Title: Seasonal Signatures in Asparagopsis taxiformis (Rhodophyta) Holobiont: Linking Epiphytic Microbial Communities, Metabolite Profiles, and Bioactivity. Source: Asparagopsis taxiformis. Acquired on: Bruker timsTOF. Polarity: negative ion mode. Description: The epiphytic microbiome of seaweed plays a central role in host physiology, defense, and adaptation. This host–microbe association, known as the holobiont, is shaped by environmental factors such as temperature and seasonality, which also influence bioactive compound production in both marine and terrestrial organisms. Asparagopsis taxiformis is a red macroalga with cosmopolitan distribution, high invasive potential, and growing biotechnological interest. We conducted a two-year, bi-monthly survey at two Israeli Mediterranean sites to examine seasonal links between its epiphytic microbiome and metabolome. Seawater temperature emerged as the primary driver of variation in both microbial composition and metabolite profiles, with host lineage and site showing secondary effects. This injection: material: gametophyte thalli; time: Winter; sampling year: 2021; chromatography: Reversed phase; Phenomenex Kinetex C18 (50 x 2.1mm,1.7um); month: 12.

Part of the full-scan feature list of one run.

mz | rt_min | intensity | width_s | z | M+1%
172.9579 | 7.47 | 1.6e3 | 14 | - | -
276.7994 | 7.47 | 1.3e3 | 7 | - | -
248.8951 | 7.55 | 1.3e3 | 9 | - | -
376.9070 | 7.56 | 1.3e3 | 13 | - | -
288.8882 | 7.60 | 1.7e3 | 58 | - | -
251.2020 | 7.70 | 1.7e3 | 5 | - | -
475.1805 | 7.70 | 1.2e3 | 9 | - | -
204.9711 | 7.74 | 1.2e3 | 13 | - | -
392.8552 | 7.81 | 1.9e3 | 91 | - | -
391.2498 | 7.89 | 1.8e3 | 5 | - | -
295.2276 | 7.89 | 1.6e3 | 7 | - | -
388.1557 | 7.91 | 2.0e3 | 7 | - | -
475.1791 | 7.93 | 1.1e3 | 8 | - | -
405.1564 | 7.97 | 1.3e3 | 12 | - | -
383.1752 | 7.99 | 1.5e3 | 15 | - | -
575.2048 | 7.99 | 1.2e3 | 30 | - | -
144.9651 | 8.01 | 1.4e3 | 36 | - | -
248.8958 | 8.01 | 1.4e3 | 21 | - | -
172.8431 | 8.01 | 1.3e3 | 38 | - | -
261.0597 | 8.03 | 1.2e3 | 20 | - | -
367.1645 | 8.09 | 2.0e3 | 24 | - | -
343.1706 | 8.13 | 2.1e3 | 4 | - | -
429.2133 | 8.13 | 1.4e3 | 8 | - | -
136.8917 | 8.13 | 1.3e3 | 11 | - | -
327.2909 | 8.15 | 1.6e3 | 5 | - | -
156.9551 | 8.16 | 1.7e3 | 38 | - | -
535.2121 | 8.18 | 2.1e3 | 71 | - | -
511.2511 | 8.18 | 1.5e3 | 47 | - | -
364.2859 | 8.26 | 1.7e3 | 5 | - | -
433.3319 | 8.38 | 1.8e3 | 5 | - | -
430.2497 | 8.42 | 2.1e3 | 65 | - | -
172.8430 | 8.42 | 1.6e3 | 87 | - | -
495.3493 | 8.42 | 1.4e3 | 5 | - | -
692.2893 | 8.42 | 1.4e3 | 28 | - | -
327.2727 | 8.42 | 1.2e3 | 11 | - | -
327.1796 | 8.44 | 2.1e3 | 47 | - | -
487.2041 | 8.44 | 2.0e3 | 55 | - | -
261.0601 | 8.46 | 1.5e3 | 13 | - | -
489.1918 | 8.51 | 1.5e3 | 53 | - | -
511.3289 | 8.51 | 1.4e3 | 17 | - | -
403.2885 | 8.61 | 1.5e3 | 43 | - | -
369.2808 | 8.67 | 1.8e3 | 65 | - | -
152.9395 | 8.67 | 1.3e3 | 45 | - | -
339.2363 | 8.67 | 1.2e3 | 24 | - | -
523.2162 | 8.70 | 2.0e3 | 67 | - | -
219.1390 | 8.70 | 1.7e3 | 7 | - | -
285.2636 | 8.70 | 1.5e3 | 44 | - | -
489.2038 | 8.70 | 1.3e3 | 17 | - | -
218.8305 | 8.73 | 1.2e3 | 12 | - | -
345.0155 | 8.76 | 1.6e3 | 35 | - | -
332.2959 | 8.79 | 1.9e3 | 55 | - | -
522.3838 | 8.79 | 1.7e3 | 9 | - | -
456.2701 | 8.82 | 2.3e3 | 49 | - | -
641.3062 | 8.82 | 2.1e3 | 37 | - | -
368.3171 | 8.82 | 2.1e3 | 9 | - | -
536.2947 | 8.90 | 1.6e3 | 33 | - | -
667.3060 | 8.93 | 1.9e3 | 46 | - | -
673.2963 | 8.93 | 1.7e3 | 23 | - | -
527.2042 | 8.95 | 2.2e3 | 109 | - | -
305.0033 | 8.95 | 2.1e3 | 48 | - | -
471.2243 | 8.95 | 1.9e3 | 87 | - | -
391.0211 | 8.98 | 1.5e3 | 28 | - | -
214.8349 | 8.98 | 1.4e3 | 35 | - | -
152.8838 | 9.03 | 2.0e3 | 46 | - | -
425.1851 | 9.03 | 1.8e3 | 38 | - | -
357.3200 | 9.03 | 1.2e3 | 11 | - | -
801.5733 | 9.06 | 1.3e3 | 21 | - | -
411.1696 | 9.09 | 2.2e3 | 152 | - | -
704.5714 | 9.12 | 1.4e3 | 13 | - | -
150.8866 | 9.17 | 1.7e3 | 46 | - | -
174.9543 | 9.17 | 1.2e3 | 20 | - | -
603.1888 | 9.23 | 1.6e3 | 33 | - | -
526.2124 | 9.26 | 1.3e3 | 37 | - | -
297.2439 | 9.29 | 1.6e3 | 110 | - | -
176.9495 | 9.35 | 1.8e3 | 101 | - | -
122.9696 | 9.35 | 1.5e3 | 24 | - | -
314.8939 | 9.35 | 1.3e3 | 35 | - | -
234.9203 | 9.35 | 1.1e3 | 9 | - | -
592.4668 | 9.38 | 1.5e3 | 15 | - | -
654.3019 | 9.38 | 1.2e3 | 11 | - | -
471.2735 | 9.42 | 1.7e3 | 80 | - | -
648.3117 | 9.42 | 1.6e3 | 24 | - | -
237.0984 | 9.42 | 1.3e3 | 11 | - | -
662.3261 | 9.45 | 1.3e3 | 15 | - | -
612.2715 | 9.48 | 2.2e3 | 9 | - | -
648.2487 | 9.51 | 1.9e3 | 11 | - | -
638.2709 | 9.51 | 1.8e3 | 9 | - | -
701.4424 | 9.54 | 1.7e3 | 19 | - | -
435.2971 | 9.64 | 2.2e3 | 129 | - | -
751.4767 | 9.64 | 1.6e3 | 11 | - | -
325.0098 | 9.73 | 1.9e3 | 15 | - | -
457.2593 | 9.73 | 1.7e3 | 79 | - | -
580.2848 | 9.76 | 2.1e3 | 11 | - | -
600.2912 | 9.76 | 2.1e3 | 15 | - | -
703.2988 | 9.76 | 1.8e3 | 15 | - | -
767.4732 | 9.76 | 1.3e3 | 11 | - | -
528.2696 | 9.82 | 1.8e3 | 8 | - | -
565.2470 | 9.82 | 1.4e3 | 21 | - | -
652.2864 | 9.86 | 2.1e3 | 9 | - | -
843.5824 | 9.86 | 1.7e3 | 24 | - | -
